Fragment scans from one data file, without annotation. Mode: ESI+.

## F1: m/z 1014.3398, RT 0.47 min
987.6300:68 972.6012:100 485.2908:55 459.2829:81 458.3003:60 414.2715:69

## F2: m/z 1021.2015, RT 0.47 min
766.4916:100 554.0999:60 485.2931:84 470.9094:77 441.2720:85 415.2554:65

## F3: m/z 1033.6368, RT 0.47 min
986.5918:74 943.5828:77 942.5902:87 748.8190:57 617.3815:59 591.3561:52 445.5697:53 441.2711:100 415.2551:59 414.3300:51 414.2696:61 404.0539:59

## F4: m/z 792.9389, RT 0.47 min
695.2961:100 635.3972:96 539.6154:87

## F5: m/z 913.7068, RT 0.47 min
882.8552:60 855.5320:68 811.4976:70 748.4202:67 608.3969:58 590.3707:53 568.1758:50 547.3371:100 529.3221:87 485.2938:58 459.2817:59 442.2718:56 415.2538:68

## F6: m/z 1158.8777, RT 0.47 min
1121.7205:62 1101.6873:58 987.6044:76 942.5830:66 723.4592:73 635.3649:53 634.4008:70 595.5740:54 573.3480:100 547.3427:74 503.3128:51 493.1538:44 470.9584:44 462.1086:53 441.2713:88 414.2670:59 406.4406:45

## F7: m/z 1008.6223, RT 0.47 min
678.4374:58 520.3322:72 503.3033:100 459.2819:88 441.2661:85 439.2553:78 415.2544:77

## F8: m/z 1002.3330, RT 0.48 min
986.6327:100 942.5836:80 917.5566:53 899.5547:66 868.5383:54 826.5084:59 811.4833:60 784.5085:94 624.7369:57 576.7918:48 529.3243:58 503.3075:78 459.2821:64 441.2698:100

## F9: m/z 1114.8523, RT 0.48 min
1092.6725:74 1075.6532:57 1074.6648:69 1031.6423:100 1004.6232:85 986.6101:77 943.5689:58 942.5820:64 811.4984:66 810.5029:78 661.4013:79 608.3820:61 573.3494:59 529.3261:58 485.2944:96 458.2957:58 441.2669:92 414.2741:61

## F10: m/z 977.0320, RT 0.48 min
960.5913:63 899.5600:92 898.5504:93 855.5190:76 811.4978:82 766.4777:100 679.4169:72 678.4328:67 635.3876:62 634.4032:78 617.3784:62 547.3417:80 529.3215:95 503.3117:97 459.2848:99 441.2702:70 415.2546:94 414.2738:89

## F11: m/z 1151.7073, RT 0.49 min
889.0292:88 856.9005:57 767.4797:75 766.4808:62 749.4526:72 635.3849:57 591.3664:60 529.3257:64 485.2984:100 467.1520:54 464.4420:54 441.2701:77

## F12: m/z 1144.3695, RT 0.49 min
1119.6852:86 1074.6599:61 942.5860:66 898.5591:91 766.4727:93 652.4099:57 573.3461:65 547.8925:44 546.3483:62 529.3193:58 485.2978:63 483.2824:54 457.3194:48 441.2686:100 414.2701:93

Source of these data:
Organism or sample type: Homo sapiens
Acquired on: Thermo Q Exactive Orbitrap
Sample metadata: strain: 22Rv1; extract: butanol-methanol 1:1; genotype: THEM6 knockout 1 (CRISPR); material: prostate cancer cells; chromatography: Reversed phase; Acquity CSH C18 (100 x 2.1mm, 1.7um); condition: 22rv1_T6_KO1
Title: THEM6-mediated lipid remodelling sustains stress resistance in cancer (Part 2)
